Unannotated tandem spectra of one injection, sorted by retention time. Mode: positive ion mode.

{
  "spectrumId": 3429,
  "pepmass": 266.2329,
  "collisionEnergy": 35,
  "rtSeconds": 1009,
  "ions": [[129.991, 20], [138.080, 49], [166.119, 147], [167.060, 66], [174.109, 55], [202.048, 544], [223.052, 59], [225.085, 29], [234.099, 32], [237.975, 999], [248.162, 26], [249.098, 88], [251.207, 22], [257.133, 35], [257.929, 28]]
}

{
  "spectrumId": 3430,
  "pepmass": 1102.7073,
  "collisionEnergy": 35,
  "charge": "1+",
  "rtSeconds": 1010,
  "ions": [[339.139, 81], [485.292, 200], [486.313, 254], [487.209, 88], [504.263, 61], [505.257, 55], [607.422, 125], [608.342, 77], [633.357, 83], [647.301, 308], [648.286, 257], [665.197, 996], [666.217, 999], [834.188, 54], [892.222, 122], [893.392, 105], [971.285, 117], [989.484, 75], [1044.537, 348], [1074.415, 52], [1084.074, 59], [1084.682, 415]]
}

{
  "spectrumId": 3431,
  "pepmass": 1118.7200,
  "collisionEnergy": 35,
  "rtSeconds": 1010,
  "ions": [[795.340, 999], [1100.877, 105]]
}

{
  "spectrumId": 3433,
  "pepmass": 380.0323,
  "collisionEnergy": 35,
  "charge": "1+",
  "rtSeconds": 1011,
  "ions": [[311.896, 999]]
}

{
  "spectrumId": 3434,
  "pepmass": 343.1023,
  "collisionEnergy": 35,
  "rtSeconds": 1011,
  "ions": [[163.055, 453], [163.880, 38], [181.065, 122], [199.053, 33], [201.067, 39], [229.266, 80], [230.947, 58], [240.235, 90], [243.124, 91], [253.229, 65], [274.219, 256], [275.039, 294], [280.081, 49], [283.177, 35], [297.261, 220], [298.215, 276], [299.060, 36], [302.942, 56], [314.160, 75], [325.126, 999], [326.171, 100], [334.280, 108]]
}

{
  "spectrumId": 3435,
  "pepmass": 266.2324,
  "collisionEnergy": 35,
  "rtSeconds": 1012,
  "ions": [[119.141, 48], [166.033, 155], [166.967, 45], [174.037, 97], [179.007, 31], [195.185, 56], [202.081, 502], [223.220, 96], [238.016, 999], [239.010, 26], [248.117, 57], [250.894, 23], [256.990, 34]]
}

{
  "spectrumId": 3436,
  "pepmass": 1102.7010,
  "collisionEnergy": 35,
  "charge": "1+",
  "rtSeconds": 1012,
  "ions": [[339.159, 47], [340.088, 45], [485.239, 243], [486.242, 207], [487.255, 89], [504.182, 90], [505.272, 47], [607.128, 71], [608.311, 114], [632.623, 44], [647.320, 224], [648.363, 308], [665.260, 890], [666.319, 999], [746.295, 42], [859.474, 42], [892.216, 142], [893.273, 109], [971.186, 66], [989.469, 66], [1044.393, 320], [1084.441, 489]]
}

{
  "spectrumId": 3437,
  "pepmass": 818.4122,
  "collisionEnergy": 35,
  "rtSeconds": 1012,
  "ions": [[308.280, 31], [415.327, 22], [455.181, 44], [472.193, 57], [571.371, 55], [642.245, 41], [665.721, 104], [666.489, 78], [680.043, 530], [687.763, 48], [688.491, 38], [722.528, 129], [727.593, 48], [736.488, 696], [744.315, 117], [744.954, 59], [777.539, 85], [778.210, 330], [786.624, 999], [796.133, 42], [801.065, 144], [808.421, 60]]
}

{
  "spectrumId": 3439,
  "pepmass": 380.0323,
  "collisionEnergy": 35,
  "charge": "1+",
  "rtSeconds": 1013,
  "ions": [[311.934, 999]]
}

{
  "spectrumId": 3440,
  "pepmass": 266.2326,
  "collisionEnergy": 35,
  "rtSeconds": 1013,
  "ions": [[130.984, 21], [166.039, 45], [167.150, 40], [174.003, 66], [175.026, 57], [195.207, 54], [202.016, 440], [202.992, 54], [222.964, 37], [237.904, 999], [239.116, 25], [250.983, 28]]
}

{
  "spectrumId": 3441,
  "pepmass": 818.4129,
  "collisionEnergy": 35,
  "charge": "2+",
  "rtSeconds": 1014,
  "ions": [[472.262, 71], [571.276, 65], [666.018, 142], [680.041, 579], [687.776, 53], [722.716, 152], [727.993, 51], [736.477, 835], [744.544, 215], [777.565, 135], [778.205, 405], [786.637, 999], [800.798, 100], [801.582, 89], [808.249, 51], [994.395, 95], [1065.429, 176], [1164.545, 424], [1165.504, 191], [1221.530, 140], [1222.554, 56], [1358.657, 96]]
}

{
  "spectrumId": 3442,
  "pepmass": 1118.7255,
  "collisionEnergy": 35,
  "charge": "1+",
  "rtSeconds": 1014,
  "ions": [[983.394, 740], [1100.468, 999]]
}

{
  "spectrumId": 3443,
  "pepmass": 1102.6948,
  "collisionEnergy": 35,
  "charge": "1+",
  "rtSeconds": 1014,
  "ions": [[339.207, 52], [357.142, 31], [485.363, 133], [486.189, 125], [487.129, 106], [505.383, 48], [514.346, 55], [607.159, 74], [608.404, 76], [633.290, 66], [647.343, 202], [648.232, 264], [665.202, 650], [666.230, 999], [834.943, 49], [874.454, 35], [892.436, 111], [893.370, 58], [971.535, 88], [1043.758, 38], [1044.444, 253], [1084.561, 558]]
}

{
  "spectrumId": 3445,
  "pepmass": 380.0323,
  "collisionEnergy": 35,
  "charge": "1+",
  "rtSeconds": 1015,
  "ions": [[311.952, 999]]
}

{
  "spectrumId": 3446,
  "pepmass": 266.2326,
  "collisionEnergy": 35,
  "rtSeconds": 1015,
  "ions": [[118.959, 27], [121.138, 27], [138.122, 33], [166.122, 99], [166.997, 64], [174.090, 54], [195.108, 43], [202.061, 609], [223.054, 84], [237.954, 999], [238.973, 24], [248.189, 34], [257.973, 37]]
}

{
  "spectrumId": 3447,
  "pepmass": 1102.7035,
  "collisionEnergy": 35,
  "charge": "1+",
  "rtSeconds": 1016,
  "ions": [[339.158, 77], [485.244, 119], [486.261, 215], [607.264, 81], [608.329, 106], [633.316, 41], [647.351, 184], [648.313, 320], [665.205, 659], [666.216, 999], [745.530, 46], [834.065, 35], [835.468, 39], [874.609, 47], [876.461, 36], [891.783, 54], [892.550, 107], [893.294, 84], [989.420, 36], [1044.384, 279], [1074.406, 57], [1084.482, 407]]
}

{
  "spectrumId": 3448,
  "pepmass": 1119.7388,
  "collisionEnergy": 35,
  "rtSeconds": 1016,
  "ions": [[358.292, 999], [836.067, 522]]
}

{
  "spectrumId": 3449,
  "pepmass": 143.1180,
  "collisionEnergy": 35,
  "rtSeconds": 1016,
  "ions": [[71.072, 77], [83.109, 35], [97.106, 115], [102.076, 999], [107.081, 75], [119.912, 45], [125.037, 878], [134.047, 80]]
}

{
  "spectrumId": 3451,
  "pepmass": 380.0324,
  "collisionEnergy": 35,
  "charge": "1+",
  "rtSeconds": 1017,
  "ions": [[311.982, 999]]
}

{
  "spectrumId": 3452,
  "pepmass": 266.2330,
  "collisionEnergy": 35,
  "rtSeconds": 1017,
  "ions": [[119.098, 31], [120.074, 22], [166.032, 97], [167.064, 79], [174.052, 71], [195.174, 22], [202.015, 530], [203.182, 33], [223.039, 31], [224.977, 34], [237.935, 999], [238.775, 25], [248.161, 49], [249.057, 74], [254.031, 59]]
}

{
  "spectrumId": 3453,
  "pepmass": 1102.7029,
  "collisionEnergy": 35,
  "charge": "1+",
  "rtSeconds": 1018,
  "ions": [[391.411, 35], [485.357, 149], [486.311, 213], [487.344, 83], [607.333, 46], [608.420, 118], [620.441, 38], [633.328, 38], [647.360, 188], [648.290, 257], [665.226, 881], [666.307, 999], [746.373, 35], [875.266, 45], [892.397, 87], [893.251, 42], [971.502, 71], [989.485, 66], [1043.773, 69], [1044.540, 268], [1074.607, 49], [1084.558, 480]]
}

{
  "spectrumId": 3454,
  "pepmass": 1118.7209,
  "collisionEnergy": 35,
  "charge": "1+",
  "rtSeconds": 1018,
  "ions": [[1019.312, 999]]
}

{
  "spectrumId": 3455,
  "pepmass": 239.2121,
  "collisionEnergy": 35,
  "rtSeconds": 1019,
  "ions": [[95.026, 70], [133.164, 999], [153.028, 34], [154.098, 70], [158.064, 57], [160.925, 70], [161.970, 189], [169.152, 409], [170.014, 70], [184.097, 74], [191.060, 30], [193.147, 171], [197.209, 331], [204.159, 61], [211.176, 799], [221.137, 834], [223.050, 105], [223.899, 93], [230.173, 125]]
}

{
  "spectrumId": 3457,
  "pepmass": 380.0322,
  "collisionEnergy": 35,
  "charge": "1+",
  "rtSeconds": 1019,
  "ions": [[311.977, 999]]
}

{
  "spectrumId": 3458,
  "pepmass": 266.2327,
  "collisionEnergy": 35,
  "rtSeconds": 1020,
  "ions": [[118.949, 33], [138.112, 51], [166.076, 129], [167.089, 74], [174.018, 88], [175.036, 37], [195.110, 33], [202.070, 635], [221.021, 21], [222.163, 34], [222.970, 28], [224.206, 22], [238.048, 999], [249.181, 295], [251.102, 50], [257.898, 150]]
}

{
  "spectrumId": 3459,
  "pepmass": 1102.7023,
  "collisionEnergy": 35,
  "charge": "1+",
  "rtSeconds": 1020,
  "ions": [[309.331, 31], [339.184, 45], [391.333, 32], [485.457, 142], [486.424, 140], [504.344, 45], [514.335, 49], [607.273, 61], [608.285, 66], [619.466, 26], [647.271, 240], [648.261, 260], [665.253, 627], [666.220, 999], [891.576, 28], [892.406, 96], [893.357, 84], [971.461, 71], [989.521, 44], [1043.208, 30], [1044.425, 245], [1084.533, 474]]
}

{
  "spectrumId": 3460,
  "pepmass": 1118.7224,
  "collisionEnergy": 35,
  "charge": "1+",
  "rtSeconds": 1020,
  "ions": [[794.494, 999], [1006.215, 693]]
}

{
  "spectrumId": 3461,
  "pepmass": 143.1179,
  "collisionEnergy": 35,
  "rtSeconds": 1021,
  "ions": [[71.088, 93], [83.066, 45], [84.980, 26], [96.974, 159], [99.008, 26], [101.990, 999], [115.140, 46], [120.122, 45], [125.115, 873]]
}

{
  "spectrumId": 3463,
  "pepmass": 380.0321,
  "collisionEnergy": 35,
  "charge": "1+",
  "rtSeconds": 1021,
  "ions": [[311.972, 999]]
}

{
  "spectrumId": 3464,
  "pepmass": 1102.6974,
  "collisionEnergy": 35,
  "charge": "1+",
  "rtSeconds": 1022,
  "ions": [[485.404, 177], [486.319, 147], [487.255, 56], [504.320, 43], [514.402, 43], [607.139, 56], [608.425, 63], [633.439, 46], [647.273, 225], [648.383, 271], [665.244, 729], [666.328, 999], [835.256, 54], [860.456, 44], [892.427, 107], [893.292, 86], [971.373, 76], [989.482, 63], [1043.879, 88], [1044.572, 223], [1074.727, 47], [1084.496, 475]]
}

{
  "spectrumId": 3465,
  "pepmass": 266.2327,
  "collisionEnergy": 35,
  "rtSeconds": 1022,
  "ions": [[138.090, 42], [166.089, 119], [166.957, 100], [174.063, 53], [201.982, 571], [203.021, 51], [222.969, 50], [230.282, 35], [233.078, 29], [238.052, 999], [248.214, 36], [249.102, 32], [251.205, 26], [257.188, 25], [258.148, 75]]
}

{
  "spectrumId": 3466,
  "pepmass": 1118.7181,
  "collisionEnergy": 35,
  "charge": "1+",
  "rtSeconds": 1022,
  "ions": [[647.113, 999], [1072.769, 673]]
}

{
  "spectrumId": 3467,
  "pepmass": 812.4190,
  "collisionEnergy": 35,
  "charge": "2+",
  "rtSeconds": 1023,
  "ions": [[666.534, 84], [667.322, 78], [680.506, 312], [681.455, 425], [723.155, 53], [724.064, 112], [728.374, 33], [729.200, 51], [737.072, 520], [737.944, 999], [789.368, 243], [789.995, 64], [794.611, 115], [803.027, 50], [1066.619, 52], [1165.609, 93], [1166.512, 97], [1167.478, 137], [1168.531, 34], [1222.617, 32], [1223.557, 42], [1224.503, 35]]
}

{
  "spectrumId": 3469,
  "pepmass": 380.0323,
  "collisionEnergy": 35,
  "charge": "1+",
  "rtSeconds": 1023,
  "ions": [[311.885, 999]]
}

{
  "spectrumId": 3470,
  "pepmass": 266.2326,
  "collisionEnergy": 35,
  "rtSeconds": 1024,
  "ions": [[137.973, 30], [166.077, 148], [167.145, 75], [174.018, 66], [194.957, 42], [202.089, 598], [203.090, 37], [238.024, 999], [248.167, 90], [249.209, 92], [257.856, 57]]
}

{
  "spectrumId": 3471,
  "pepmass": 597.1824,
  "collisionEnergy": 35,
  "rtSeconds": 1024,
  "ions": [[381.355, 25], [385.217, 42], [423.034, 29], [429.086, 31], [440.996, 59], [447.155, 29], [459.041, 863], [477.018, 137], [483.076, 67], [495.005, 21], [507.113, 22], [513.039, 46], [525.144, 431], [542.972, 205], [561.073, 999], [578.301, 24], [578.961, 258]]
}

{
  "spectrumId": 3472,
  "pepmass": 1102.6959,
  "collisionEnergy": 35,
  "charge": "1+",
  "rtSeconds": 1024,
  "ions": [[339.359, 37], [485.386, 137], [486.266, 262], [514.418, 34], [536.196, 46], [537.297, 44], [598.330, 39], [607.358, 81], [608.391, 91], [620.403, 63], [632.396, 57], [633.487, 48], [647.284, 189], [648.372, 269], [665.260, 773], [666.175, 999], [892.476, 89], [893.429, 95], [971.579, 69], [1044.448, 264], [1074.390, 43], [1084.523, 460]]
}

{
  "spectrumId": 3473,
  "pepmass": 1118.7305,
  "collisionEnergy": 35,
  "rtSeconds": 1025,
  "ions": [[970.355, 937], [972.408, 999]]
}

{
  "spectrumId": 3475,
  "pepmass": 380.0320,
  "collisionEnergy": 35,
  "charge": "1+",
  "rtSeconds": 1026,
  "ions": [[311.934, 999]]
}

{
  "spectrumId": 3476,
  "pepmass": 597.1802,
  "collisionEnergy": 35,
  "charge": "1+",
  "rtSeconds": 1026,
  "ions": [[339.154, 36], [384.241, 22], [385.362, 24], [411.101, 27], [428.959, 35], [441.134, 28], [458.979, 797], [477.046, 190], [483.069, 106], [507.185, 31], [513.134, 61], [525.166, 545], [542.954, 270], [549.119, 23], [560.968, 999], [578.936, 307]]
}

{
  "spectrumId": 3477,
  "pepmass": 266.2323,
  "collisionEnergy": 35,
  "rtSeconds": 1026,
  "ions": [[138.130, 35], [166.066, 123], [166.908, 48], [174.149, 55], [195.061, 37], [202.106, 582], [203.159, 27], [219.846, 23], [222.984, 29], [235.989, 22], [238.009, 999], [238.935, 69], [249.096, 81], [249.910, 26], [251.119, 23]]
}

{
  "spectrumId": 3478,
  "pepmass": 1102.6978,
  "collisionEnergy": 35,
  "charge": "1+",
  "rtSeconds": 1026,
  "ions": [[339.263, 62], [485.297, 126], [486.349, 97], [487.278, 36], [505.247, 36], [607.273, 108], [608.266, 91], [632.742, 40], [647.234, 162], [648.281, 232], [665.259, 581], [666.267, 999], [746.123, 37], [835.203, 31], [874.942, 38], [892.411, 148], [893.277, 58], [971.393, 71], [989.419, 56], [1044.096, 135], [1044.709, 138], [1084.594, 381]]
}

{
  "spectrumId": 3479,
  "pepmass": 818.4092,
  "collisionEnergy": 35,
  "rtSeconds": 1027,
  "ions": [[308.212, 38], [408.201, 39], [455.268, 50], [472.292, 98], [571.360, 43], [642.330, 76], [665.937, 115], [670.971, 44], [679.988, 502], [688.025, 80], [722.478, 115], [727.682, 57], [736.535, 829], [744.278, 76], [744.893, 40], [777.729, 360], [778.448, 212], [786.594, 999], [801.021, 226], [801.940, 58], [808.468, 78], [809.527, 45]]
}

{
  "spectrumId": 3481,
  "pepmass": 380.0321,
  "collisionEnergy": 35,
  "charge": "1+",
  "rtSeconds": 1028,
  "ions": [[311.965, 999]]
}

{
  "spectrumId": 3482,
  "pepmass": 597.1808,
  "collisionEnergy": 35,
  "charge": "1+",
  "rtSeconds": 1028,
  "ions": [[384.449, 41], [385.301, 80], [405.131, 40], [423.296, 37], [429.018, 30], [434.943, 44], [441.063, 81], [447.107, 49], [459.085, 853], [477.106, 94], [483.239, 70], [512.930, 66], [515.850, 21], [525.153, 568], [543.073, 187], [560.492, 43], [561.137, 999], [578.854, 306]]
}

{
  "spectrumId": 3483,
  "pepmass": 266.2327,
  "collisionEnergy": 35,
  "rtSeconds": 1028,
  "ions": [[138.012, 33], [166.129, 110], [167.079, 37], [174.011, 51], [195.145, 21], [202.043, 479], [221.110, 47], [223.120, 37], [235.031, 22], [237.927, 999], [238.944, 25], [247.922, 83], [249.085, 36], [251.081, 58], [256.864, 26], [257.955, 30]]
}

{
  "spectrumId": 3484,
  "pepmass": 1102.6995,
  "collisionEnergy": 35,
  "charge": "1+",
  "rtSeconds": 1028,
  "ions": [[339.177, 88], [485.344, 179], [486.331, 165], [487.173, 48], [504.122, 38], [505.308, 46], [607.316, 60], [608.299, 68], [632.195, 41], [633.220, 45], [647.447, 203], [648.403, 190], [665.251, 635], [666.236, 999], [746.482, 47], [875.076, 55], [892.365, 104], [893.349, 113], [971.575, 41], [989.435, 74], [1044.353, 244], [1084.588, 478]]
}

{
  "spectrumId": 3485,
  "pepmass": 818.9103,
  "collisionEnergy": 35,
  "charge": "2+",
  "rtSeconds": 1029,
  "ions": [[472.215, 96], [666.034, 194], [680.094, 575], [687.996, 97], [722.641, 144], [727.612, 63], [736.334, 410], [737.074, 292], [744.556, 140], [777.797, 349], [778.486, 265], [786.623, 999], [787.549, 114], [801.019, 231], [809.478, 74], [994.342, 84], [1065.394, 171], [1066.437, 68], [1164.466, 389], [1165.447, 235], [1221.578, 122], [1222.638, 62]]
}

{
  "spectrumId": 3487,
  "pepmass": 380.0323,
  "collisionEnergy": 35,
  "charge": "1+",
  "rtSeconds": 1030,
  "ions": [[311.937, 999]]
}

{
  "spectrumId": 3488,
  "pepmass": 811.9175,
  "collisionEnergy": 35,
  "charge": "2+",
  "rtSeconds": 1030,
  "ions": [[666.164, 83], [667.006, 124], [680.111, 221], [680.969, 548], [722.779, 66], [723.508, 178], [728.711, 52], [736.761, 441], [737.511, 999], [788.872, 241], [789.508, 76], [793.907, 71], [794.531, 121], [802.717, 82], [1066.479, 67], [1067.418, 55], [1164.531, 61], [1165.509, 131], [1166.458, 152], [1167.558, 62], [1222.535, 63], [1223.589, 91]]
}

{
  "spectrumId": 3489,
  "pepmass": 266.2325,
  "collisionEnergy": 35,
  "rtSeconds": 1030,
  "ions": [[138.144, 30], [166.164, 118], [167.134, 44], [173.937, 39], [195.244, 66], [201.995, 587], [223.082, 21], [238.048, 999], [238.928, 66], [248.205, 86], [257.231, 59]]
}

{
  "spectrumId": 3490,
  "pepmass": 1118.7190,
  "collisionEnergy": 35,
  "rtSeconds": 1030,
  "ions": [[344.311, 997], [986.555, 999]]
}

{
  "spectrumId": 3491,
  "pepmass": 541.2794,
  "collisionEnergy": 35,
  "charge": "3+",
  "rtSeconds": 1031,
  "ions": [[491.388, 133], [497.781, 27], [509.745, 93], [525.545, 70], [582.896, 24], [680.075, 46], [736.537, 999]]
}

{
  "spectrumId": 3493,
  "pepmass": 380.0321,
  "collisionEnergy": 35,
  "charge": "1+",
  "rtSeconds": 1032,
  "ions": [[311.953, 999]]
}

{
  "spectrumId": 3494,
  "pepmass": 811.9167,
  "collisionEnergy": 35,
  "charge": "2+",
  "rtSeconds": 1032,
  "ions": [[666.226, 71], [666.922, 115], [671.705, 28], [680.183, 235], [680.950, 454], [723.266, 134], [724.029, 29], [736.665, 294], [737.450, 999], [738.440, 40], [788.875, 221], [789.712, 51], [794.109, 122], [802.722, 60], [1065.531, 31], [1066.622, 38], [1067.518, 43], [1164.490, 43], [1165.556, 98], [1166.531, 143], [1222.685, 54], [1223.558, 80]]
}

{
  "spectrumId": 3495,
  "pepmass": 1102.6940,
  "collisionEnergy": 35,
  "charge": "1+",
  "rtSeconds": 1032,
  "ions": [[339.159, 93], [340.312, 50], [372.125, 37], [485.318, 116], [486.249, 167], [504.170, 37], [536.351, 40], [607.409, 54], [608.297, 150], [638.380, 45], [647.260, 172], [648.443, 302], [665.233, 802], [666.252, 999], [892.376, 110], [893.163, 108], [971.427, 53], [989.504, 40], [1043.806, 44], [1044.507, 215], [1074.476, 59], [1084.479, 498]]
}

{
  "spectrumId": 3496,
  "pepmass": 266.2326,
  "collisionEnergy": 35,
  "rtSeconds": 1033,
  "ions": [[119.121, 36], [138.065, 61], [166.127, 95], [167.126, 92], [174.060, 73], [184.118, 22], [195.106, 42], [202.065, 523], [203.103, 31], [222.119, 23], [225.271, 24], [237.984, 999], [239.031, 27], [248.138, 36], [249.130, 124]]
}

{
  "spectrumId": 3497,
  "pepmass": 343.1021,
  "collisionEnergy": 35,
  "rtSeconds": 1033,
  "ions": [[163.128, 332], [181.101, 78], [275.156, 32], [324.911, 999]]
}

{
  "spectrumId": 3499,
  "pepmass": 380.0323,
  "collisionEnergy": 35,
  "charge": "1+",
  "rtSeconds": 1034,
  "ions": [[311.938, 999]]
}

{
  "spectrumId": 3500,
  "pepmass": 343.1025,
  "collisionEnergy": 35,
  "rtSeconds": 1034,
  "ions": [[163.019, 329], [181.144, 80], [275.006, 30], [297.166, 23], [298.318, 34], [324.991, 999]]
}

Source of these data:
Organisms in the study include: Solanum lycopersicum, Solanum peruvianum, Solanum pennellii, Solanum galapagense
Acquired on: LTQ-FT (Thermo Fisher Scientific)
This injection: organism: Solanum lycopersicum; tissue: fruit; cultivar: Furikoma
Data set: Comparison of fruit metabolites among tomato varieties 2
